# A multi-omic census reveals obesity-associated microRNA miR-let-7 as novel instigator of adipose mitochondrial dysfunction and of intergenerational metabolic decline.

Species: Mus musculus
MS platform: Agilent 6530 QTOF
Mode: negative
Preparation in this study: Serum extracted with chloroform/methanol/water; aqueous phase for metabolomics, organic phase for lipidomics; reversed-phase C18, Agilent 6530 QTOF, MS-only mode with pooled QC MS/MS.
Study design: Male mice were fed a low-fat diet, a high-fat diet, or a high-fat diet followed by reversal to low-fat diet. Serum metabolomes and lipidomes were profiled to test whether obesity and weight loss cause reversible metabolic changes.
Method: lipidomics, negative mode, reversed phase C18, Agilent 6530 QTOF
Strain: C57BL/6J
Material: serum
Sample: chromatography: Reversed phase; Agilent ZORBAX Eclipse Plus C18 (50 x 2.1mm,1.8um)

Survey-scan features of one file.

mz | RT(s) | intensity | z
895.015 | 778 | 1.5e3 | -
301.009 | 778 | 1.3e3 | -
174.005 | 778 | 1.3e3 | -
977.018 | 778 | 1.1e3 | -
909.008 | 778 | 1.1e3 | -
376.104 | 778 | 1.1e3 | -
568.997 | 779 | 1.3e3 | -
514.327 | 779 | 1.3e3 | -
531.011 | 779 | 1.6e3 | -
446.205 | 779 | 1.5e3 | -
241.096 | 779 | 1.3e3 | -
195.089 | 779 | 1.1e3 | -
309.180 | 780 | 1.3e3 | -
182.993 | 780 | 1.3e3 | -
198.045 | 780 | 1.3e3 | -
947.020 | 780 | 1.2e3 | -
240.983 | 780 | 2.5e3 | -
422.139 | 780 | 1.4e3 | -
359.190 | 780 | 1.3e3 | -
384.177 | 780 | 1.1e3 | -
256.240 | 781 | 1.7e3 | -
478.991 | 781 | 1.3e3 | -
717.036 | 781 | 2.1e3 | -
101.020 | 781 | 1.9e3 | -
301.013 | 781 | 1.2e3 | -
528.003 | 781 | 1.1e3 | -
382.136 | 782 | 1.4e3 | -
227.205 | 782 | 1.4e3 | -
374.997 | 782 | 1.3e3 | -
383.016 | 782 | 1.1e3 | -
102.935 | 782 | 1.1e3 | -
285.035 | 782 | 1.1e3 | -
389.033 | 783 | 2.7e3 | -
523.004 | 783 | 1.9e3 | -
650.995 | 783 | 1.3e3 | -
308.004 | 783 | 2.3e3 | -
240.985 | 783 | 2.3e3 | -
212.100 | 783 | 1.3e3 | -
169.064 | 783 | 1.1e3 | -
151.001 | 783 | 1.1e3 | -
203.102 | 784 | 1.3e3 | -
512.355 | 784 | 1.1e3 | -
875.015 | 784 | 1.2e3 | -
101.004 | 785 | 2.2e3 | -
269.244 | 785 | 1.1e3 | -
382.134 | 785 | 1.4e3 | -
410.317 | 785 | 1.1e3 | -
155.033 | 786 | 1.9e3 | -
445.992 | 786 | 1.3e3 | -
568.990 | 786 | 1.2e3 | -
947.015 | 786 | 1.2e3 | -
102.938 | 786 | 1.2e3 | -
1102.993 | 786 | 1.1e3 | -
676.991 | 786 | 1.1e3 | -
217.123 | 786 | 1.7e3 | -
777.017 | 786 | 1.5e3 | -
142.121 | 786 | 1.3e3 | -
650.997 | 786 | 1.3e3 | -
195.089 | 786 | 1.3e3 | -
99.009 | 786 | 1.0e3 | -
226.000 | 787 | 1.8e3 | -
233.033 | 787 | 1.2e3 | -
374.997 | 787 | 1.2e3 | -
568.999 | 787 | 1.1e3 | -
192.960 | 787 | 1.1e3 | -
270.093 | 788 | 1.6e3 | -
769.002 | 788 | 1.5e3 | -
547.022 | 788 | 1.3e3 | -
776.615 | 788 | 1.2e3 | -
284.271 | 788 | 1.1e3 | -
171.100 | 788 | 1.1e3 | -
341.111 | 788 | 1.9e3 | -
240.101 | 789 | 2.6e3 | -
375.185 | 789 | 1.4e3 | -
289.027 | 789 | 1.4e3 | -
1080.988 | 789 | 1.4e3 | -
301.010 | 789 | 1.5e3 | -
142.118 | 789 | 1.3e3 | -
139.010 | 790 | 1.5e3 | -
203.106 | 790 | 1.2e3 | -
483.136 | 790 | 1.1e3 | -
151.001 | 790 | 1.1e3 | -
337.229 | 790 | 1.3e3 | -
169.067 | 790 | 1.3e3 | -
239.004 | 790 | 1.1e3 | -
977.008 | 790 | 1.1e3 | -
359.193 | 790 | 1.1e3 | -
620.030 | 791 | 1.3e3 | -
739.017 | 791 | 1.1e3 | -
657.025 | 791 | 1.1e3 | -
633.304 | 791 | 1.1e3 | -
881.030 | 791 | 1.2e3 | -
202.039 | 792 | 1.2e3 | -
225.028 | 792 | 2.2e3 | -
146.973 | 792 | 1.6e3 | -
422.997 | 792 | 1.4e3 | -
182.997 | 792 | 1.1e3 | -
673.019 | 792 | 1.1e3 | -
155.084 | 792 | 1.1e3 | -
814.995 | 793 | 1.5e3 | -
239.001 | 793 | 1.3e3 | -
325.190 | 793 | 1.2e3 | -
1044.048 | 793 | 1.1e3 | -
159.080 | 793 | 2.6e3 | -
309.175 | 793 | 1.4e3 | -
800.020 | 793 | 1.1e3 | -
353.215 | 793 | 1.1e3 | -
529.011 | 794 | 2.2e3 | -
359.002 | 794 | 2.0e3 | -
226.002 | 794 | 1.6e3 | -
423.127 | 794 | 1.3e3 | -
303.005 | 794 | 1.2e3 | -
467.012 | 794 | 1.1e3 | -
486.994 | 794 | 1.4e3 | -
181.072 | 794 | 1.3e3 | -
568.997 | 794 | 1.3e3 | -
958.981 | 794 | 1.2e3 | -
363.253 | 794 | 1.1e3 | -
161.047 | 794 | 1.1e3 | -
253.222 | 795 | 2.3e3 | -
560.991 | 795 | 1.3e3 | -
978.996 | 795 | 1.2e3 | -
448.028 | 795 | 1.2e3 | -
374.997 | 795 | 1.1e3 | -
212.104 | 795 | 1.4e3 | -
827.027 | 795 | 1.2e3 | -
253.033 | 796 | 1.9e3 | -
241.098 | 796 | 1.4e3 | -
903.007 | 796 | 1.1e3 | -
367.037 | 796 | 1.1e3 | -
311.170 | 797 | 2.0e3 | -
373.205 | 797 | 1.3e3 | -
341.115 | 797 | 1.6e3 | -
421.157 | 797 | 1.1e3 | -
633.309 | 797 | 1.1e3 | -
531.015 | 798 | 1.4e3 | -
991.013 | 798 | 1.1e3 | -
169.023 | 798 | 1.1e3 | -
449.023 | 798 | 1.4e3 | -
309.174 | 798 | 1.3e3 | -
239.004 | 798 | 1.3e3 | -
896.990 | 798 | 1.1e3 | -
370.012 | 798 | 1.1e3 | -
528.986 | 799 | 2.6e3 | -
693.008 | 799 | 2.3e3 | -
265.151 | 799 | 2.3e3 | -
203.035 | 799 | 2.0e3 | -
650.993 | 799 | 1.5e3 | -
636.016 | 800 | 2.3e3 | -
769.005 | 800 | 1.6e3 | -
276.996 | 800 | 2.5e3 | -
352.216 | 800 | 1.8e3 | -
179.065 | 800 | 1.3e3 | -
142.119 | 800 | 1.3e3 | -
560.998 | 800 | 1.3e3 | -
994.965 | 801 | 1.2e3 | -
101.021 | 801 | 1.9e3 | -
226.001 | 801 | 1.8e3 | -
325.186 | 801 | 1.6e3 | -
373.205 | 801 | 1.4e3 | -
169.065 | 801 | 1.2e3 | -
383.016 | 801 | 1.1e3 | -
155.030 | 802 | 1.8e3 | -
161.048 | 802 | 1.1e3 | -
101.000 | 802 | 2.6e3 | -
857.009 | 802 | 1.4e3 | -
375.001 | 802 | 1.3e3 | -
198.979 | 803 | 2.8e3 | -
356.972 | 803 | 1.4e3 | -
370.015 | 803 | 1.2e3 | -
233.035 | 803 | 1.1e3 | -
102.936 | 804 | 1.4e3 | -
181.072 | 804 | 1.3e3 | -
171.138 | 804 | 1.1e3 | -
139.011 | 805 | 1.5e3 | -
457.005 | 805 | 1.3e3 | -
456.026 | 805 | 1.1e3 | -
261.139 | 805 | 1.2e3 | -
856.005 | 805 | 1.2e3 | -
394.983 | 805 | 1.1e3 | -
1062.008 | 805 | 1.1e3 | -
774.003 | 805 | 1.1e3 | -
299.146 | 805 | 1.1e3 | -
282.255 | 806 | 1.7e3 | -
456.036 | 806 | 1.0e3 | -
308.003 | 806 | 2.3e3 | -
309.179 | 806 | 1.4e3 | -
363.990 | 806 | 1.2e3 | -
702.031 | 806 | 1.2e3 | -
200.974 | 806 | 1.1e3 | -
1029.019 | 806 | 1.1e3 | -
1183.005 | 806 | 1.1e3 | -
692.002 | 807 | 1.5e3 | -
523.001 | 807 | 2.2e3 | -
174.007 | 807 | 1.2e3 | -
367.035 | 807 | 1.1e3 | -
198.049 | 808 | 1.1e3 | -
528.452 | 808 | 1.1e3 | -
289.020 | 808 | 1.4e3 | -
569.001 | 808 | 1.3e3 | -
958.987 | 808 | 1.1e3 | -
554.015 | 809 | 2.2e3 | -
775.013 | 809 | 1.6e3 | -
221.003 | 809 | 1.4e3 | -
1021.013 | 809 | 1.2e3 | -
1119.025 | 809 | 1.6e3 | -
203.106 | 809 | 1.5e3 | -
1201.021 | 809 | 1.1e3 | -
528.000 | 809 | 1.1e3 | -
793.017 | 810 | 1.4e3 | -
212.104 | 810 | 1.3e3 | -
341.114 | 810 | 1.6e3 | -
531.020 | 810 | 1.5e3 | -
478.995 | 810 | 1.1e3 | -
514.327 | 811 | 1.1e3 | -
146.972 | 811 | 1.9e3 | -
799.039 | 811 | 1.6e3 | -
169.066 | 811 | 1.3e3 | -
610.000 | 811 | 1.3e3 | -
299.147 | 811 | 1.2e3 | -
363.143 | 811 | 1.1e3 | -
375.179 | 812 | 1.5e3 | -
947.024 | 812 | 1.4e3 | -
363.254 | 812 | 1.1e3 | -
169.023 | 812 | 1.1e3 | -
939.003 | 812 | 1.2e3 | -
1094.981 | 812 | 1.1e3 | -
800.028 | 812 | 1.1e3 | -
159.081 | 813 | 2.8e3 | -
529.012 | 813 | 2.2e3 | -
611.005 | 814 | 2.8e3 | -
775.006 | 814 | 1.6e3 | -
568.995 | 814 | 1.3e3 | -
449.027 | 814 | 1.3e3 | -
179.068 | 814 | 1.1e3 | -
219.007 | 814 | 1.1e3 | -
174.004 | 814 | 1.2e3 | -
978.999 | 814 | 1.1e3 | -
209.009 | 815 | 1.5e3 | -
857.007 | 815 | 1.4e3 | -
102.937 | 815 | 1.4e3 | -
1094.994 | 815 | 1.1e3 | -
375.182 | 815 | 1.6e3 | -
139.012 | 815 | 1.5e3 | -
239.002 | 815 | 1.4e3 | -
337.235 | 815 | 1.3e3 | -
327.117 | 815 | 1.2e3 | -
732.017 | 815 | 1.1e3 | -
138.024 | 815 | 1.1e3 | -
179.063 | 816 | 1.4e3 | -
356.969 | 816 | 1.4e3 | -
367.028 | 816 | 1.1e3 | -
827.026 | 816 | 1.1e3 | -
270.094 | 817 | 1.8e3 | -
415.309 | 817 | 1.3e3 | -
851.002 | 817 | 1.3e3 | -
363.252 | 817 | 1.2e3 | -
594.977 | 817 | 1.2e3 | -
381.161 | 817 | 1.1e3 | -
1198.976 | 817 | 1.1e3 | -
404.992 | 817 | 1.1e3 | -
1289.039 | 817 | 1.1e3 | -
358.999 | 817 | 2.3e3 | -
155.033 | 817 | 1.7e3 | -
775.018 | 817 | 1.5e3 | -
423.128 | 817 | 1.4e3 | -
1031.009 | 817 | 1.2e3 | -
1061.001 | 817 | 1.2e3 | -
202.037 | 817 | 1.1e3 | -
613.016 | 818 | 1.8e3 | -
139.009 | 818 | 1.4e3 | -
554.012 | 818 | 2.7e3 | -
520.971 | 818 | 2.3e3 | -
253.038 | 818 | 1.7e3 | -
1111.018 | 818 | 1.1e3 | -
487.308 | 819 | 1.9e3 | -
422.995 | 819 | 1.7e3 | -
303.005 | 819 | 1.3e3 | -
389.294 | 820 | 1.8e3 | -
547.021 | 820 | 1.3e3 | -
624.974 | 820 | 1.1e3 | -
137.034 | 820 | 1.1e3 | -
212.101 | 820 | 1.7e3 | -
732.998 | 820 | 1.7e3 | -
325.189 | 820 | 1.5e3 | -
1031.017 | 820 | 1.2e3 | -
203.106 | 821 | 1.3e3 | -
171.102 | 821 | 1.1e3 | -
365.031 | 821 | 2.8e3 | -
221.003 | 821 | 1.3e3 | -
101.003 | 822 | 2.2e3 | -
814.996 | 822 | 1.4e3 | -
941.012 | 822 | 1.1e3 | -
745.034 | 822 | 1.8e3 | -
449.023 | 822 | 1.5e3 | -
144.995 | 822 | 1.1e3 | -
225.999 | 822 | 2.6e3 | -
241.093 | 822 | 1.6e3 | -
382.137 | 822 | 1.5e3 | -
1176.973 | 822 | 1.1e3 | -
1085.030 | 822 | 1.1e3 | -
309.176 | 823 | 1.6e3 | -
233.032 | 823 | 1.3e3 | -
522.998 | 823 | 2.2e3 | -
299.149 | 823 | 1.2e3 | -
370.015 | 824 | 1.3e3 | -
337.233 | 824 | 1.1e3 | -
547.026 | 824 | 1.1e3 | -
301.014 | 824 | 1.4e3 | -
857.009 | 825 | 1.5e3 | -
227.205 | 825 | 1.5e3 | -
724.995 | 825 | 1.5e3 | -
253.036 | 825 | 2.2e3 | -
182.991 | 825 | 1.1e3 | -
179.064 | 826 | 1.4e3 | -
363.140 | 826 | 1.2e3 | -
322.993 | 826 | 1.1e3 | -
241.098 | 827 | 1.8e3 | -
289.024 | 827 | 1.4e3 | -
261.139 | 827 | 1.1e3 | -
169.064 | 827 | 1.3e3 | -
203.108 | 827 | 1.2e3 | -
909.013 | 827 | 1.1e3 | -
629.023 | 828 | 1.4e3 | -
1080.989 | 828 | 1.2e3 | -
325.184 | 828 | 1.1e3 | -
212.102 | 828 | 1.4e3 | -
283.037 | 829 | 2.7e3 | -
1201.034 | 829 | 1.2e3 | -
933.004 | 829 | 1.2e3 | -
374.998 | 829 | 1.1e3 | -
551.219 | 829 | 2.8e3 | -
142.119 | 829 | 1.5e3 | -
146.973 | 829 | 1.2e3 | -
486.989 | 830 | 1.3e3 | -
274.966 | 830 | 1.2e3 | -
594.989 | 830 | 1.1e3 | -
711.021 | 830 | 1.3e3 | -
977.020 | 830 | 1.2e3 | -
241.098 | 831 | 1.5e3 | -
239.001 | 831 | 1.5e3 | -
309.180 | 831 | 1.4e3 | -
170.012 | 831 | 1.4e3 | -
174.008 | 831 | 1.2e3 | -
666.955 | 831 | 1.1e3 | -
282.256 | 832 | 1.7e3 | -
827.028 | 832 | 1.2e3 | -
963.032 | 832 | 1.2e3 | -
276.996 | 832 | 2.5e3 | -
356.970 | 832 | 1.4e3 | -
774.003 | 832 | 1.2e3 | -
169.062 | 832 | 1.1e3 | -
1265.012 | 832 | 1.1e3 | -
301.010 | 833 | 1.3e3 | -
1061.010 | 833 | 1.2e3 | -
203.034 | 833 | 1.7e3 | -
896.999 | 833 | 1.4e3 | -
527.995 | 833 | 1.4e3 | -
404.994 | 833 | 1.2e3 | -
101.005 | 834 | 2.1e3 | -
309.175 | 834 | 1.3e3 | -
423.124 | 834 | 1.1e3 | -
203.037 | 834 | 1.5e3 | -
486.995 | 834 | 1.5e3 | -
1176.989 | 834 | 1.2e3 | -
991.006 | 834 | 1.1e3 | -
289.019 | 835 | 1.4e3 | -
325.188 | 835 | 1.4e3 | -
529.004 | 835 | 2.7e3 | -
629.019 | 835 | 1.5e3 | -
1141.014 | 835 | 1.1e3 | -
101.021 | 836 | 1.7e3 | -
363.139 | 836 | 1.3e3 | -
286.187 | 836 | 1.2e3 | -
401.132 | 836 | 1.2e3 | -
1094.984 | 836 | 1.2e3 | -
939.000 | 836 | 1.1e3 | -
226.002 | 836 | 1.7e3 | -
202.037 | 836 | 1.1e3 | -
620.033 | 836 | 1.1e3 | -
142.120 | 837 | 1.4e3 | -
620.027 | 837 | 1.4e3 | -
468.310 | 837 | 1.1e3 | -
311.169 | 837 | 1.6e3 | -
815.001 | 837 | 1.4e3 | -
233.033 | 837 | 1.3e3 | -
631.011 | 837 | 1.2e3 | -
146.970 | 837 | 1.2e3 | -
523.332 | 837 | 1.1e3 | -
283.035 | 838 | 2.8e3 | -
438.968 | 838 | 1.7e3 | -
212.099 | 838 | 1.2e3 | -
327.118 | 838 | 1.2e3 | -
241.102 | 838 | 1.2e3 | -
1080.985 | 839 | 1.3e3 | -
1024.025 | 839 | 1.1e3 | -
611.013 | 839 | 2.2e3 | -
1021.005 | 839 | 1.2e3 | -
384.178 | 839 | 1.2e3 | -
202.034 | 839 | 1.2e3 | -
